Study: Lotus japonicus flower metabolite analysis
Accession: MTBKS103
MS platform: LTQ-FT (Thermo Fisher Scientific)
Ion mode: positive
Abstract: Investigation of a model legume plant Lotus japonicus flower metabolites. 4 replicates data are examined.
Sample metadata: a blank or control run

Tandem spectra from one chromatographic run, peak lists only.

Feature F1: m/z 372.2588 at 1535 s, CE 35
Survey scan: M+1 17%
327.2144:100 328.2257:15

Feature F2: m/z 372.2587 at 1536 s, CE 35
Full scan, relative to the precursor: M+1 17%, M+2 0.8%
327.1524:100 328.2651:12

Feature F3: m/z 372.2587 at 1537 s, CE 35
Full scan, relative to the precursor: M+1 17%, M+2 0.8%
327.1909:100 328.2711:14

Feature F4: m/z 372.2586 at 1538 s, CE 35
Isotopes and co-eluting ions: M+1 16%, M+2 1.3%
327.1727:100 328.2998:13

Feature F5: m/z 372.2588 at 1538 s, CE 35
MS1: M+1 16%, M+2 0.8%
327.1909:100 328.2778:15

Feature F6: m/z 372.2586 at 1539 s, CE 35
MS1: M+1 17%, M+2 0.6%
327.1876:100 328.1661:14

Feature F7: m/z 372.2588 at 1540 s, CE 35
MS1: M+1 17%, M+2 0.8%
327.2121:100 328.2736:15

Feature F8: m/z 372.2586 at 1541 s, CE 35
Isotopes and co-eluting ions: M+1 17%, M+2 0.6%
327.1204:100 328.1358:13

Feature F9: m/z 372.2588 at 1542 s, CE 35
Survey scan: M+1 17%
327.1720:100 328.1929:15

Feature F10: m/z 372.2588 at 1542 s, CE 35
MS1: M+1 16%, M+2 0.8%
327.1987:100 328.2986:14

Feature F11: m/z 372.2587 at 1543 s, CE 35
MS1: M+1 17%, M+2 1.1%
327.2087:100 328.2536:16

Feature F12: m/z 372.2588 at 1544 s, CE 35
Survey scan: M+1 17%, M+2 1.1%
327.1528:100 328.2695:13

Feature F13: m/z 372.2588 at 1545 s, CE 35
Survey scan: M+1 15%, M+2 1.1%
327.1580:100 328.2762:11

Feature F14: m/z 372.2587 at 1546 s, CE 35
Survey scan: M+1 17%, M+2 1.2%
327.1967:100 328.1749:15

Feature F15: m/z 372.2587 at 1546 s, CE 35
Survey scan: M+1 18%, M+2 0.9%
327.1773:100 328.1960:11

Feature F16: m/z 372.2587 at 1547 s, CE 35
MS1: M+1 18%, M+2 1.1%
327.1146:100 328.2257:13

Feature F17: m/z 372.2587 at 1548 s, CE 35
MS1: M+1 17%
327.1917:100 328.2971:15

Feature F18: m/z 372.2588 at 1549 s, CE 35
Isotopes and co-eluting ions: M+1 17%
327.1708:100 328.2215:16

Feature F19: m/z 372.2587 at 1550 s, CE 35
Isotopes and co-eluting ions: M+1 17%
327.1513:100 328.1890:14

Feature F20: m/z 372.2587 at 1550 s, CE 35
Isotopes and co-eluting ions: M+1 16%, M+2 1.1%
327.1830:100 328.2783:14

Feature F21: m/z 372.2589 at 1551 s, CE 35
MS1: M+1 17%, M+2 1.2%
327.2127:100 328.2105:15

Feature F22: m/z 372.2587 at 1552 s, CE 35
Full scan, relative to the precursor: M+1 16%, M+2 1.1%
327.1724:100 328.2150:13

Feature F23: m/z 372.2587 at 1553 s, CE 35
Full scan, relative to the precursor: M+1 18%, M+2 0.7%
327.1982:100 328.2144:12

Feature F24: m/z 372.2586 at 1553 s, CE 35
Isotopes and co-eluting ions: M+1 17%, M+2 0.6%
327.2089:100 328.2947:14

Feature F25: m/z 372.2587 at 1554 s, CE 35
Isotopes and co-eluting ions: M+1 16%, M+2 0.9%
327.1693:100 328.2691:14

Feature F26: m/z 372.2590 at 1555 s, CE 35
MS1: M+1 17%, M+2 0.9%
327.1746:100 328.2914:14

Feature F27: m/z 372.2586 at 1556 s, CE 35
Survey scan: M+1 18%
327.1743:100 328.2055:14

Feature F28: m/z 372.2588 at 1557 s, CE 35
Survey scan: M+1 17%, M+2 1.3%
327.1801:100 328.2315:14

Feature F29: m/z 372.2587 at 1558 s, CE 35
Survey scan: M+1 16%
327.1707:100 328.1894:14

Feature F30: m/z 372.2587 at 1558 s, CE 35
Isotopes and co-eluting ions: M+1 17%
327.1879:100 328.1918:14

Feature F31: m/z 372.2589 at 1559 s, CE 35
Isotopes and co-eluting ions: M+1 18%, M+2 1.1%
327.1768:100 328.3024:10

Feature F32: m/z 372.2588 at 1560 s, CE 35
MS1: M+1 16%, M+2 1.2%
327.1497:100 328.2746:12

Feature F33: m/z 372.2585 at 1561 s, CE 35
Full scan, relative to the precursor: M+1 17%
327.1763:100 328.2794:14

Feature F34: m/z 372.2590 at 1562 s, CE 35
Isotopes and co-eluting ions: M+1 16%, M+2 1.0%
327.1730:100 328.2649:14

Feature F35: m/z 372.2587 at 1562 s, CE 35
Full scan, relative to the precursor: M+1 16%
327.2199:100 328.2830:15

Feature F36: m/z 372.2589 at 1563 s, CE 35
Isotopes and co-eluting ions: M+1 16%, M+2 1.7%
327.1217:100 328.1697:14

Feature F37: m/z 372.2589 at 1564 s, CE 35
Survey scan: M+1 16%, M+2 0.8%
327.1738:100 328.2417:14

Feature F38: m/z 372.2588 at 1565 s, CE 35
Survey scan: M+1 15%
327.1954:100 328.1831:14

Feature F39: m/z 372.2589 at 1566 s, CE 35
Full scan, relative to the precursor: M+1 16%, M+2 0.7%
327.1873:100 328.2703:13

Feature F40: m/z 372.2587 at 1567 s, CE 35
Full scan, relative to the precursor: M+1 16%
327.1980:100 328.2686:13

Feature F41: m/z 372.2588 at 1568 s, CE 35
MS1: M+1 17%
327.2006:100 328.3049:15

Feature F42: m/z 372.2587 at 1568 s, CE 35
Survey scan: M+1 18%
327.1772:100 328.1956:15

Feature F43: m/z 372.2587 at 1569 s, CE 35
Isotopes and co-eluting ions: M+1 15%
327.2009:100 328.2523:15

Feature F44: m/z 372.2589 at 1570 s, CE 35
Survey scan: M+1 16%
327.2205:100 328.1607:15

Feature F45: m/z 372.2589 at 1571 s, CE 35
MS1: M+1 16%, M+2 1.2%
327.1674:100 328.2452:13

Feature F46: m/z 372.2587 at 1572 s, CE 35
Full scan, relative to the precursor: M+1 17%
327.1792:100 328.1974:14

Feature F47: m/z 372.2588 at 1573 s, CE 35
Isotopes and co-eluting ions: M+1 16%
327.2084:100 328.2697:13

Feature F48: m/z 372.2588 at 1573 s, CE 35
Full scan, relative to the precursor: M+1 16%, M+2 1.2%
327.2127:100 328.1702:14

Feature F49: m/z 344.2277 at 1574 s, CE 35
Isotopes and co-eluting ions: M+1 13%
327.1483:100 328.2684:7

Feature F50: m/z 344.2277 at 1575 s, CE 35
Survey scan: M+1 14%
327.1712:100 328.2921:10

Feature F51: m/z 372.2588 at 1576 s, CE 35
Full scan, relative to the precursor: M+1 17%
327.1728:100 328.2018:12

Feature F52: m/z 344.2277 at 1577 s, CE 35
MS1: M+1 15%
327.1519:100 328.2526:7

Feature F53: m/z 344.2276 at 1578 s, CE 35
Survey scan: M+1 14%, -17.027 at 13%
327.1907:100 328.2771:5

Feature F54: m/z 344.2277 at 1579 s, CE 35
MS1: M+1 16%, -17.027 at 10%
327.1518:100 328.2597:6

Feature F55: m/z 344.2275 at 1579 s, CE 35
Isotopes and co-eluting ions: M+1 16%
327.1492:100 328.1915:6

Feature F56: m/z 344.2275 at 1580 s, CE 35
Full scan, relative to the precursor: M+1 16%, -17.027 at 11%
327.1282:100 328.2939:8

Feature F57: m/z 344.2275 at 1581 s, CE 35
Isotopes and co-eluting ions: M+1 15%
327.2054:100 328.1645:9

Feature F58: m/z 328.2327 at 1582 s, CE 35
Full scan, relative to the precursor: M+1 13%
283.1311:100 284.2043:12

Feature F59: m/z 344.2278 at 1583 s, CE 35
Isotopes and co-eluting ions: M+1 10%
327.1848:100 328.2264:8

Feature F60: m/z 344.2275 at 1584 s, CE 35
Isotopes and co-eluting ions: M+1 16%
327.2010:100 328.2989:7

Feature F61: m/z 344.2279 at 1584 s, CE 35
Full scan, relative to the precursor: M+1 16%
327.1548:100 328.1880:6

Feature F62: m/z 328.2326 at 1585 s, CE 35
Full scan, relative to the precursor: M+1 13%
283.2034:100 284.2740:11

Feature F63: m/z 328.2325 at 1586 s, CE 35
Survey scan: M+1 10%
283.1441:100 284.2203:11
